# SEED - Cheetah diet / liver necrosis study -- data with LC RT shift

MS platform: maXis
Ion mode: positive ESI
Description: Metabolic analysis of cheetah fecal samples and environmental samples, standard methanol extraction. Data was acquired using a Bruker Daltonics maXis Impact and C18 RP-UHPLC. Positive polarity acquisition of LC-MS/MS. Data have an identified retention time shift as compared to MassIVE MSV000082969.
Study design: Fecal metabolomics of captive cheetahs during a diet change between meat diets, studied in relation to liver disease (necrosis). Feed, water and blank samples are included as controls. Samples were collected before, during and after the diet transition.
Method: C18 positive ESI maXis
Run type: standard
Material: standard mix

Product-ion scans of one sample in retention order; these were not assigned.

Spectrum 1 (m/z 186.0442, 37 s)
high: m/z 84.960
mid: m/z 102.972	116.970	117.958	125.992

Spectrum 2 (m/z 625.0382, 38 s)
high: m/z 622.029
mid: m/z 623.031	540.006
low: m/z 477.989	558.017

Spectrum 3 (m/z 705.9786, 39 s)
high: m/z 644.008	705.979
mid: m/z 602.021	645.014	646.009

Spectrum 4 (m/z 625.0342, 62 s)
high: m/z 622.029
mid: m/z 623.031	540.007
low: m/z 477.990

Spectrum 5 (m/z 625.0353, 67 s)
high: m/z 622.029
mid: m/z 623.032	540.007
low: m/z 477.990	558.017

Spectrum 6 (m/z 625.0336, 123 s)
high: m/z 622.029
mid: m/z 623.032	540.006
low: m/z 477.989

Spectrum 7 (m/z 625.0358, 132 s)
high: m/z 622.029
mid: m/z 623.032	540.007
low: m/z 558.017	477.990

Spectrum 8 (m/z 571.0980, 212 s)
high: m/z 301.072
mid: m/z 302.077	293.016
low: m/z 279.092

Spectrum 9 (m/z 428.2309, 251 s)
high: m/z 428.231
mid: m/z 144.074	425.218	133.084	425.732	405.031	89.059	403.205	218.093

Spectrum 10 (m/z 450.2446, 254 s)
high: m/z 450.244
mid: m/z 447.234	447.738	448.241	133.085	144.077	177.108
low: m/z 277.096	97.992

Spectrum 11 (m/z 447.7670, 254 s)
high: m/z 89.061	133.085	177.113	325.047	405.024	262.135	248.915

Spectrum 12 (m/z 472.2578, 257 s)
high: m/z 472.258
mid: m/z 469.242	470.251	133.084	469.746	447.733
low: m/z 297.062

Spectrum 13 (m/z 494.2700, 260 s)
high: m/z 494.270
mid: m/z 491.263	491.763	89.060	177.112	166.090	492.264
low: m/z 133.085	471.144	277.096	406.913

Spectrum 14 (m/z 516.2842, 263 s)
high: m/z 516.284
mid: m/z 513.771	513.269	89.060	240.115
low: m/z 133.085

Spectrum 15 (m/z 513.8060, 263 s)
high: m/z 133.086	385.049	341.040	349.034

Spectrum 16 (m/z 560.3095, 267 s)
high: m/z 560.308
mid: m/z 133.085	557.300	144.081	89.059
low: m/z 201.070

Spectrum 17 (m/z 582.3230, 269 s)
high: m/z 582.323
mid: m/z 133.085	579.315
low: m/z 144.077	89.061	579.820	580.324	177.115	221.137	364.915

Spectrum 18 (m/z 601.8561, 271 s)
high: m/z 177.111	89.061	133.084	166.090	144.076	552.289

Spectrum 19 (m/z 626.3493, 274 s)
high: m/z 623.031	624.033
mid: m/z 541.007	626.349	622.033
low: m/z 559.018

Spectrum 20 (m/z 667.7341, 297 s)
high: m/z 278.190	279.193
mid: m/z 133.087	233.133	90.061	89.061

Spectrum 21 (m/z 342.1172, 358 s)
high: m/z 268.097	269.099
mid: m/z 314.084	328.100	316.085	258.081	240.068	298.074	333.112	276.091	334.096	212.108	342.118	286.107	184.112	280.067
low: m/z 319.096	294.099

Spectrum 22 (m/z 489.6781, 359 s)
high: m/z 342.117	328.102	268.096	333.111	314.086	319.097
mid: m/z 305.082	343.122	334.106	388.107	269.102	370.095	329.107	489.681	378.086	360.073	240.071

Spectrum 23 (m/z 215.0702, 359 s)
high: m/z 212.107	184.112
mid: m/z 185.116	213.108
low: m/z 103.009	121.018

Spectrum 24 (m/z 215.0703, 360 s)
high: m/z 184.113	212.107
mid: m/z 185.116	213.108	84.959	150.896
low: m/z 158.926	162.089

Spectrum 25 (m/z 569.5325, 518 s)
high: m/z 569.533
mid: m/z 551.531	317.255	552.530	184.887	331.305
low: m/z 95.085	567.626	435.238	75.027	117.071	140.153

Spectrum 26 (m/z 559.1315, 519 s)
high: m/z 559.132
mid: m/z 357.068	223.062
low: m/z 225.060	301.061	358.065	227.042	224.063	285.011	286.004	355.067	287.006	226.043	299.065	266.998	268.996	356.066	207.034	361.030	302.063	374.089	300.062	283.052	281.050	184.892

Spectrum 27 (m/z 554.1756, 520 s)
high: m/z 355.071	551.632	223.063	299.061	225.043	285.007	356.068	550.628	281.051	266.998	357.066	224.064
mid: m/z 301.057	371.105	552.639	300.059	286.008	207.032	267.999	73.049	282.051	167.053	226.042	283.047	149.044	297.083	373.093	339.033	359.029	311.299
low: m/z 372.100	227.043	287.009	184.887	358.076	298.091

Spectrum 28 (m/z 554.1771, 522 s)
high: m/z 551.633	550.632	355.071	223.065	285.012
mid: m/z 299.060	552.637	281.049	225.045	356.069	286.013	300.063	207.033	224.067	346.788
low: m/z 209.018	193.092

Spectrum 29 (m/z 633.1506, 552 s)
high: m/z 633.150
mid: m/z 357.069
low: m/z 355.068	299.062	283.045	227.038	358.072	225.051	223.063	287.007	149.044	361.023	301.058	285.011	356.074	373.100	137.057	286.010	73.047	224.059	359.026	371.096	631.446	163.071	343.008	281.048	360.030	184.888

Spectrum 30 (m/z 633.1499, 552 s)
high: m/z 633.150
mid: m/z 357.070	355.070
low: m/z 223.063	299.060	225.051	358.070	301.062	224.065	287.010	356.066	281.050	282.051	286.007	373.098	226.044	341.018	285.010	372.096	283.048	361.024	268.997	359.026	300.068	631.491	73.047	149.043	631.409	374.097	431.084	268.000	307.151	181.081	302.063	343.024	359.071

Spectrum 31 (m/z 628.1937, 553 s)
high: m/z 355.069	223.063	299.061	356.071	285.011	225.046	359.030
mid: m/z 281.051	371.102	267.000	357.068	341.019	149.045	300.059	372.100	429.088	224.067	286.008	361.030	282.046	73.046	226.045
low: m/z 171.013	360.031	373.090	268.997	301.058	358.064	137.009	147.065

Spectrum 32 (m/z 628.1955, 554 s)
high: m/z 355.070	223.062	356.070	285.012	299.061	225.046	266.998	371.102	359.030	357.065
mid: m/z 281.054	429.088	300.063	224.065	167.057	341.020	282.052	207.032	286.010	372.098	211.097	625.348	430.087	415.042	301.056	73.048	392.310	197.078	337.171	123.041	147.062	297.079	267.999	361.031	625.042	196.070

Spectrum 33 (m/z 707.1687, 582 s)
high: m/z 707.168
low: m/z 357.068	356.070	359.029	224.065	223.061	225.049	355.067	302.057	301.061	361.027	284.811	269.004	300.065	281.054	266.999	299.061	431.085	429.092	358.066	373.098	287.012	209.027	362.025	149.040	283.048	255.121	286.015	184.896

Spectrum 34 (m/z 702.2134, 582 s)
high: m/z 355.068	299.061	223.063	371.101	281.052	356.068	359.026	285.012	341.020	429.087
mid: m/z 267.002	357.069	300.060	361.024	284.815	342.773	225.045	343.015	372.104	282.048	303.020	137.057	360.030	373.091	358.062	342.023	227.032	297.082	445.112	168.056	430.093	431.079	207.033	80.949	91.059	268.996

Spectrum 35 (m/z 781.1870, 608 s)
high: m/z 781.187
mid: m/z 355.071	357.066	356.071	361.028	299.064	300.064
low: m/z 360.031	282.054	223.064	301.062	358.065	373.098	359.026	283.048	371.105	429.086	225.062	447.111	443.179	341.019	209.084	343.020	372.105	503.114	295.154	430.080	285.001	167.059	641.293	267.001	359.062	211.096

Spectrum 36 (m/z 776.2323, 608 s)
high: m/z 355.071	356.071	299.062	359.031	223.064	371.099
mid: m/z 341.015	357.070	281.050	429.089	300.062	285.010	225.044	372.100	445.122	361.028	266.999	430.087	297.083	373.099	224.067	360.028	167.057	415.032	286.011	147.064	431.079	301.062	282.050
low: m/z 298.085	207.036	343.011

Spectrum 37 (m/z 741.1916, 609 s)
high: m/z 299.064	281.050	359.025	415.034	225.041	239.096	149.043	341.015	167.056	221.082	300.064
mid: m/z 355.071	344.978	147.067	429.092	285.010	360.023	301.058	282.051	416.038	356.073	73.046	433.300	168.057	251.132	267.001	361.028	326.960	345.978	283.051	569.300	286.005	150.046	324.981	207.035	342.022

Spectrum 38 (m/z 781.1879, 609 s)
high: m/z 781.190
mid: m/z 357.070	356.070	355.071	359.028
low: m/z 223.063	373.100	285.011	360.029	301.065	358.069	299.064	286.006	431.087	283.052	371.102	430.088	342.774	429.085	266.999	282.051	341.018	343.013	361.034	432.089	216.929	281.049	73.045	288.010	267.995	287.012	415.036	181.083	300.063	445.117	224.069

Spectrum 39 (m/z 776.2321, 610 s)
high: m/z 355.068	299.062	223.064	371.102	356.068	285.010	429.089	281.053	359.031
mid: m/z 341.018	357.068	372.106	286.014	300.063	73.047	266.999	503.109	225.043	430.090	373.095	149.045	360.027	209.081	301.059	446.117	298.083	343.016	445.117	342.022	239.100	361.031	415.038	282.053
low: m/z 297.087	267.992	283.111

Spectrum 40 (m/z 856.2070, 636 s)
high: m/z 856.205	356.073	357.071
mid: m/z 355.068	223.063	300.065	299.058	343.011	359.029	361.023	358.069	431.080	190.896	430.083	282.058	283.051	429.089	224.061	360.057	373.095	341.157	301.066	447.119	371.102
